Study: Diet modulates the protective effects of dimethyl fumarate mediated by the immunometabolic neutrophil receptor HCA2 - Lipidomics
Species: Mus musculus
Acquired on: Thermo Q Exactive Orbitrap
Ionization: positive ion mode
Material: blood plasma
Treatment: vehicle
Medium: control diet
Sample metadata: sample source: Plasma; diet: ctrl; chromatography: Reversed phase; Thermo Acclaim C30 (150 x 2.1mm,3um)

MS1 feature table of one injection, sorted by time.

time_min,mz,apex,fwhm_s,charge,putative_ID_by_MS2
8.43,806.506,1.6e7,18,1,
8.47,806.568,4.7e9,18,1,C46H81NO8P+
8.47,703.573,7.2e8,15,1,
8.47,1612.127,4.4e8,15,1,
8.47,1509.133,8.9e7,12,1,
8.51,1531.114,1.2e7,18,1,
8.57,1638.142,7.4e7,14,1,
8.57,706.536,3.0e7,15,1,PC 30:0; C38H76NO8P [M+H]+
8.57,725.555,1.7e7,25,1,
8.62,832.582,7.7e8,15,1,C48H82NO8P [M+H]+
8.62,1660.124,1.7e7,15,1,
8.62,1664.159,1.4e7,13,1,
8.66,738.646,3.1e8,14,1,
8.66,854.564,4.0e7,17,1,C48H82NO8P [M+Na]+
8.66,760.627,3.3e7,14,-,
8.66,792.588,2.1e7,17,1,C46H83NO7P+
8.66,737.640,1.3e7,14,-,
8.73,754.535,3.1e7,18,-,
8.79,732.553,3.0e8,15,1,
8.79,729.589,2.3e7,15,1,SM 36:2;O2; C41H81N2O6P [M+H]+
8.79,858.597,1.7e7,19,1,PC 42:8; C50H84NO8P [M+H]+
8.85,782.568,5.7e9,18,1,
8.85,1564.129,7.0e8,15,1,
8.85,804.548,8.3e7,18,1,C44H80NO8P [M+Na]+
8.85,1514.112,4.5e7,15,1,
8.85,764.522,3.7e7,15,1,C43H75NO8P+
8.85,1586.109,3.5e7,15,1,
8.85,786.578,2.3e7,18,-,
8.85,1548.089,1.5e7,11,1,
8.85,623.503,1.2e7,15,1,
8.85,1966.899,1.2e7,11,1,
8.85,2347.190,1.1e7,14,1,
8.85,2357.679,1.1e7,11,1,
8.91,570.546,4.5e7,14,1,
8.91,1524.120,2.3e7,14,1,
8.97,808.582,1.6e9,14,1,
8.97,1590.143,2.0e8,11,1,
8.97,1616.158,5.0e7,14,1,
8.97,830.565,3.0e7,14,1,
8.97,1613.128,1.9e7,11,-,
9.03,1540.127,2.2e8,19,1,
9.03,1567.143,1.7e8,23,-,
9.03,820.581,3.9e7,13,1,
9.08,758.511,3.1e7,15,1,
9.08,2273.686,2.5e7,12,1,
9.08,2275.191,1.9e7,9,2,
9.08,2276.700,1.5e7,9,-,
9.08,1906.404,1.4e7,9,2,
9.08,2286.180,1.3e7,12,1,
9.08,2286.685,1.3e7,12,1,
9.08,1894.902,1.2e7,9,2,
9.13,758.569,8.3e9,18,1,C42H81NO8P+
9.13,1516.130,2.1e9,15,1,
9.13,1517.335,1.3e7,12,-,
9.13,1516.931,1.2e7,15,-,
9.17,2296.171,2.2e7,15,2,
9.17,2295.673,1.8e7,15,-,
9.17,1543.591,1.7e7,12,1,
9.23,1542.144,4.6e8,16,1,
9.23,780.550,1.2e8,28,1,C42H80NO8P [M+Na]+
9.23,1538.110,4.4e7,19,1,
9.23,790.571,2.4e7,16,1,PC O-38:7; C46H80NO7P [M+H]+
9.23,1538.610,2.1e7,16,2,
9.23,2322.185,1.5e7,13,2,
9.23,2321.687,1.5e7,13,1,
9.23,1540.623,1.2e7,13,1,
9.23,2308.680,1.1e7,26,2,
9.28,784.583,2.3e9,16,1,
9.28,1568.156,1.0e8,25,1,
9.28,1564.126,4.0e7,16,1,
9.28,740.523,3.1e7,10,1,
9.28,1564.629,1.7e7,19,2,
9.28,1943.407,1.6e7,13,2,
9.28,1498.083,1.6e7,13,1,
9.28,1551.117,1.4e7,16,2,
9.28,599.502,1.2e7,13,1,
9.34,806.566,8.3e7,23,1,C46H81NO8P+
9.34,1590.142,1.4e7,16,1,
9.34,1524.099,1.2e7,13,1,
9.39,820.583,7.9e7,16,1,C47H82NO8P [M+H]+
9.39,766.537,2.2e7,16,1,C43H77NO8P+
9.50,720.554,1.6e7,16,1,C39H79NO8P+
9.50,1534.160,1.3e7,10,1,
9.55,1506.218,1.3e8,14,1,
9.55,775.594,6.0e7,14,1,
9.55,1511.173,4.3e7,14,1,
9.55,716.521,1.5e7,14,1,
9.55,1559.172,1.2e7,14,1,
9.61,753.613,1.9e9,18,1,
9.61,808.583,4.5e8,17,1,
9.61,1537.189,1.6e8,14,1,
9.61,752.608,1.3e8,14,-,
9.61,792.588,7.9e7,17,1,
9.61,1561.188,4.5e7,14,1,
9.61,1640.167,3.5e7,14,1,
9.61,1536.181,1.5e7,14,-,
9.61,1505.212,1.3e7,14,-,
9.68,627.534,3.2e8,14,1,
9.68,904.590,1.5e8,14,1,
9.68,1568.160,8.7e7,14,1,
9.68,746.570,8.1e7,18,1,C41H80NO8P [M+H]+
9.68,887.563,4.6e7,14,1,
9.68,818.604,4.6e7,18,1,
9.68,1592.160,3.8e7,14,1,
9.68,1671.140,3.0e7,14,1,
9.68,1791.145,2.2e7,14,1,
9.68,1774.118,2.1e7,14,1,
9.68,909.545,1.5e7,18,1,
9.74,766.574,8.7e7,17,1,C44H81NO7P+
9.74,748.528,2.2e7,14,1,
9.78,810.598,3.1e8,25,1,C46H84NO8P [M+H]+
9.85,832.582,2.7e7,20,1,C46H84NO8P [M+Na]+
9.90,796.584,1.9e8,19,1,C45H83NO8P+
9.90,603.535,6.2e7,14,1,
9.90,880.591,2.3e7,14,1,
9.90,818.566,2.2e7,16,1,C45H82NNaO8P+
9.90,807.636,2.0e7,14,1,
9.90,822.600,1.9e7,20,1,C47H85NO8P+
10.01,663.454,6.8e8,13,1,
10.01,1342.928,2.7e8,13,1,
10.01,607.391,1.2e8,13,1,
10.01,680.480,9.8e7,13,1,
10.01,1347.881,9.3e7,13,1,
10.01,685.435,7.5e7,15,1,
10.01,551.328,3.7e7,13,1,
10.01,708.511,2.3e7,15,1,
10.01,495.266,1.9e7,13,1,
10.01,1325.901,1.9e7,9,1,
10.01,1370.957,1.5e7,9,1,
10.01,723.510,1.4e7,13,-,
10.01,711.566,1.1e7,13,1,
10.11,742.575,3.6e7,15,1,PC O-34:3; C42H80NO7P [M+H]+
10.16,772.586,4.0e8,16,1,C43H82NO8P [M+H]+
10.16,768.591,2.2e8,19,1,
10.16,794.568,5.2e7,16,1,
10.16,790.572,2.8e7,19,1,
10.22,794.606,1.6e8,17,1,
10.22,816.587,2.5e7,13,1,
10.22,724.528,1.4e7,13,1,C41H75NO7P+
10.27,798.600,4.2e7,24,1,C45H85NO8P+
10.33,1606.180,1.5e7,14,1,
10.39,834.601,2.4e9,15,1,
10.39,1668.193,1.2e8,15,1,
10.39,856.581,1.2e8,15,1,
10.39,1690.174,3.7e7,15,1,
10.39,860.615,3.2e7,18,1,
10.39,629.550,1.6e7,15,1,
10.46,734.569,6.7e8,15,1,
10.46,744.590,1.0e8,19,1,
10.46,731.606,9.0e7,15,1,C41H84N2O6P+
10.46,1568.160,4.0e7,15,1,
10.46,756.551,2.6e7,15,1,
10.46,1590.140,1.4e7,15,1,
10.46,820.621,1.2e7,21,1,
10.52,1594.176,6.9e7,18,1,
10.52,1616.159,1.5e7,14,1,
10.52,627.534,1.3e7,14,1,
10.58,1494.146,4.0e7,14,1,
10.62,760.585,4.3e9,21,1,C42H82NO8P [M+H]+
10.62,1520.162,4.5e8,13,1,
10.62,1542.645,2.0e7,13,1,
10.62,2301.720,1.6e7,13,-,
10.62,2302.223,1.5e7,13,2,
10.62,1531.653,1.3e7,13,2,
10.69,782.565,1.1e8,21,1,C42H82NNaO8P+
10.69,1542.143,7.0e7,17,1,
10.69,1162.356,1.2e7,17,2,
10.75,1546.175,5.1e7,17,1,
10.80,1570.177,1.6e8,17,1,
10.80,1592.158,2.2e7,13,1,
10.80,684.203,2.0e7,13,1,
10.80,792.555,1.3e7,14,1,C45H79NO8P+
10.86,810.601,4.7e9,17,1,PC 38:4; C46H84NO8P [M+H]+
10.92,1620.194,4.0e8,17,1,
10.92,810.522,2.9e7,13,1,
10.98,832.581,1.1e8,20,1,C46H84NNaO8P+
10.98,1642.174,4.6e7,16,1,
10.98,1642.676,1.4e7,16,1,
11.03,836.615,1.7e8,16,1,
11.07,1618.174,2.5e7,26,1,
11.07,809.652,2.0e7,16,-,
11.07,1607.181,1.1e7,16,1,
11.13,1596.189,1.3e8,19,1,
11.13,786.661,2.4e7,19,1,
11.13,814.616,2.1e7,33,-,
11.13,1546.179,1.4e7,19,1,
11.19,786.601,7.0e9,19,1,C44H85NO8P+
11.19,1572.195,9.0e8,16,1,
11.19,2357.790,1.7e7,10,1,
11.19,2360.792,1.2e7,12,-,
11.19,2358.285,1.1e7,10,2,
11.24,2380.269,2.7e7,16,2,
11.24,2379.769,2.1e7,16,-,
11.29,1594.676,2.0e7,19,1,
11.34,1594.175,6.3e7,26,1,
11.34,768.555,4.1e7,16,1,
11.34,818.604,2.7e7,19,1,
11.34,1554.146,2.4e7,12,1,
11.34,1201.380,1.6e7,16,2,
11.34,627.534,1.6e7,16,1,
